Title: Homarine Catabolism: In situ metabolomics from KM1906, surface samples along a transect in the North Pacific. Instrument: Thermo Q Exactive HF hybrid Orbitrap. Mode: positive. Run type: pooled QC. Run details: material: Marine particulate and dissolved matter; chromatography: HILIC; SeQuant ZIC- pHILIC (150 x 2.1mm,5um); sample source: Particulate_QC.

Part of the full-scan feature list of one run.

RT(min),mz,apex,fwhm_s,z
3.84,116.107,4.1e5,67,-
4.11,132.102,3.7e5,19,-
4.36,383.153,4.0e5,38,-
4.56,563.143,4.6e5,27,-
4.56,94.046,4.2e5,23,-
4.60,141.047,2.9e5,29,-
4.63,268.104,2.1e7,29,1
4.63,273.089,4.3e6,28,1
4.63,207.124,6.5e5,517,-
4.63,518.085,2.8e5,28,1
4.65,269.101,2.6e5,27,-
4.71,94.046,4.2e5,15,-
4.80,136.062,1.6e7,22,1
4.80,96.081,3.8e5,6,-
4.80,137.059,2.8e5,21,1
4.84,386.042,6.0e5,22,1
4.84,431.101,3.5e5,22,1
4.86,125.071,2.5e5,99,-
4.97,166.086,2.0e6,37,-
4.97,120.081,1.9e6,34,1
4.98,94.046,4.0e5,28,-
5.00,116.107,3.7e5,39,-
5.17,72.081,5.0e5,123,-
5.18,100.076,2.8e5,110,-
5.21,111.092,6.4e5,140,-
5.30,90.092,5.9e5,25,1
5.38,96.081,4.5e5,84,-
5.42,196.083,8.8e5,23,-
5.42,199.111,5.2e5,19,-
5.42,136.062,4.5e5,9,-
5.44,154.053,2.1e6,19,-
5.47,83.061,1.1e6,328,-
5.47,97.084,5.0e5,7,-
5.53,94.066,1.1e6,8,-
5.53,166.073,2.9e5,38,-
5.55,98.091,2.6e5,6,-
5.56,92.037,1.2e6,324,-
5.57,200.134,4.2e5,21,-
5.59,97.084,1.0e6,7,-
5.59,96.045,2.6e5,26,-
5.62,104.071,9.5e5,16,-
5.64,140.059,5.5e5,23,-
5.64,272.970,2.9e5,253,-
5.65,140.062,3.7e5,16,-
5.67,97.084,1.2e6,8,-
5.67,98.091,3.5e5,18,-
5.67,119.061,2.6e5,23,-
5.70,138.055,1.5e8,24,1
5.70,141.074,1.3e8,24,1
5.70,142.080,4.1e7,23,1
5.70,174.022,2.3e6,18,1
5.70,196.108,1.7e6,20,-
5.70,94.066,1.3e6,19,-
5.70,140.068,5.5e5,20,-
5.71,199.127,1.6e6,19,-
5.71,139.052,6.3e5,22,-
5.71,118.123,3.3e5,29,-
5.74,94.046,5.8e5,42,-
5.74,126.066,2.8e5,47,-
5.76,83.061,8.8e5,12,-
5.78,92.037,1.2e6,126,-
5.78,140.062,2.6e5,7,-
5.83,158.118,3.1e5,31,-
5.85,116.107,3.5e5,154,-
5.87,88.076,6.2e5,6,-
5.90,61.040,5.1e5,23,-
6.00,83.061,9.7e5,212,-
6.02,115.123,3.7e5,180,1
6.14,132.102,4.0e5,118,-
6.25,94.066,4.9e5,40,-
6.33,96.081,3.9e5,6,-
6.34,125.071,2.7e5,78,-
6.39,247.167,4.9e5,326,-
6.48,182.104,5.5e5,23,1
6.50,137.046,5.8e6,24,1
6.54,150.078,3.8e5,21,-
6.57,232.118,9.2e5,24,-
6.59,62.061,3.3e5,124,-
6.67,86.097,7.2e5,27,1
6.67,96.081,3.2e5,8,-
6.70,113.054,4.2e5,9,-
6.71,88.076,6.5e5,53,-
6.76,455.189,1.0e6,15,1
6.77,228.098,1.2e6,21,1
6.77,145.105,4.2e5,20,1
6.77,113.054,3.9e5,27,-
6.80,96.081,3.3e5,125,-
6.82,144.102,5.2e6,20,-
6.82,125.071,2.8e5,65,-
6.83,94.066,4.4e5,35,-
6.86,132.102,8.9e6,25,1
6.86,168.150,9.0e5,21,-
6.86,136.051,3.0e5,36,-
6.88,153.077,1.3e6,37,-
6.89,212.139,2.4e6,23,1
6.89,150.058,1.2e6,36,1
6.89,141.031,3.5e5,21,-
6.91,109.076,2.6e5,23,-
6.92,84.127,3.0e5,9,-
6.95,160.201,1.6e6,14,-
6.95,127.073,1.3e6,18,-
6.95,410.181,5.3e5,18,-
6.95,151.144,4.7e5,13,1
6.95,344.139,4.5e5,10,1
6.97,285.145,4.8e6,25,-
6.97,184.064,6.1e5,18,1
6.97,335.113,2.8e5,21,-
6.98,76.076,2.0e7,20,1
6.98,68.130,8.9e5,19,1
6.98,133.032,2.9e5,37,-
7.00,85.133,4.0e7,19,1
7.00,66.116,2.6e6,18,1
7.00,169.257,1.5e6,13,1
7.00,419.238,4.4e5,15,-
7.00,130.159,3.4e5,46,-
7.00,393.166,2.6e5,24,-
7.01,286.148,6.9e5,24,1
7.01,118.052,3.1e5,6,-
7.06,117.049,1.8e7,16,1
7.06,112.051,8.9e6,36,-
7.06,233.090,1.0e6,11,1
7.07,228.092,8.9e5,11,1
7.07,116.052,4.8e5,14,-
7.12,157.097,1.9e6,19,-
7.12,133.099,7.6e5,23,1
7.12,86.097,5.5e5,8,-
7.12,206.139,2.7e5,25,1
7.13,160.097,3.1e5,17,-
7.15,124.087,6.5e5,137,-
7.15,87.094,2.9e5,22,1
7.16,162.113,9.2e5,18,-
7.18,152.071,1.2e6,18,-
7.18,106.087,3.4e5,22,-
7.23,62.061,4.0e5,134,-
7.26,104.071,1.6e6,99,-
7.27,118.065,1.2e6,4,-
7.29,164.057,2.8e5,38,-
7.30,190.108,7.3e5,147,-
7.30,111.092,5.7e5,22,-
7.33,180.008,1.1e6,17,-
7.33,189.123,4.2e5,17,-
7.35,181.011,5.9e7,18,1
7.35,94.046,1.0e6,51,-
7.35,179.005,7.1e5,16,-
7.41,94.546,2.6e5,8,-
7.45,188.071,3.3e5,30,-
7.47,205.097,3.3e5,24,-
7.47,118.420,2.8e5,6,-
7.48,235.165,4.5e5,10,-
7.48,117.754,3.9e5,13,-
7.50,118.086,3.5e8,16,1
7.50,124.100,3.9e7,17,-
7.50,119.084,1.5e6,16,1
7.50,176.139,1.4e6,13,-
7.50,123.097,1.0e6,17,-
7.50,123.103,4.0e5,16,-
7.56,209.084,2.7e5,16,-
7.57,141.066,2.9e6,16,-
7.57,204.123,1.7e6,18,1
7.57,118.421,2.8e5,6,-
7.60,139.050,2.9e5,15,-
7.62,242.150,3.0e5,13,-
7.62,186.954,2.8e5,46,-
7.65,268.104,1.0e6,15,1
7.68,152.057,3.5e6,16,1
7.71,137.046,3.6e6,22,1
7.71,269.088,8.7e5,22,-
7.74,139.143,2.5e5,11,1
7.80,118.066,1.4e6,39,-
7.82,139.143,3.7e5,13,-
7.86,92.037,9.6e5,49,-
7.88,227.980,6.1e5,54,-
7.88,225.983,5.4e5,56,-
7.89,160.097,7.1e5,18,1
8.01,94.066,3.0e5,42,-
8.03,175.108,2.3e6,39,1
8.03,158.081,9.4e5,41,1
8.03,201.025,5.4e5,13,1
8.04,138.055,3.0e7,15,1
8.04,118.065,1.4e6,6,-
8.06,123.041,3.4e6,120,1
8.07,164.067,1.8e6,121,-
8.07,141.051,5.9e5,51,-
8.07,139.018,3.6e5,114,1
8.10,166.065,2.6e5,101,-
8.12,118.065,1.4e6,10,-
8.16,176.128,5.8e5,16,-
8.21,97.992,3.2e5,120,-
8.22,347.145,3.5e6,16,1
8.25,122.081,2.2e6,17,1
8.25,244.093,8.4e5,14,-
8.27,112.051,1.8e6,14,1
8.28,104.071,2.1e6,86,-
8.31,143.082,3.6e6,14,1
8.31,367.094,5.0e5,63,-
8.33,185.092,4.4e5,15,-
8.34,72.081,6.1e5,43,-
8.37,176.092,8.7e5,15,1
8.37,170.118,4.8e5,17,-
8.37,88.076,4.8e5,40,-
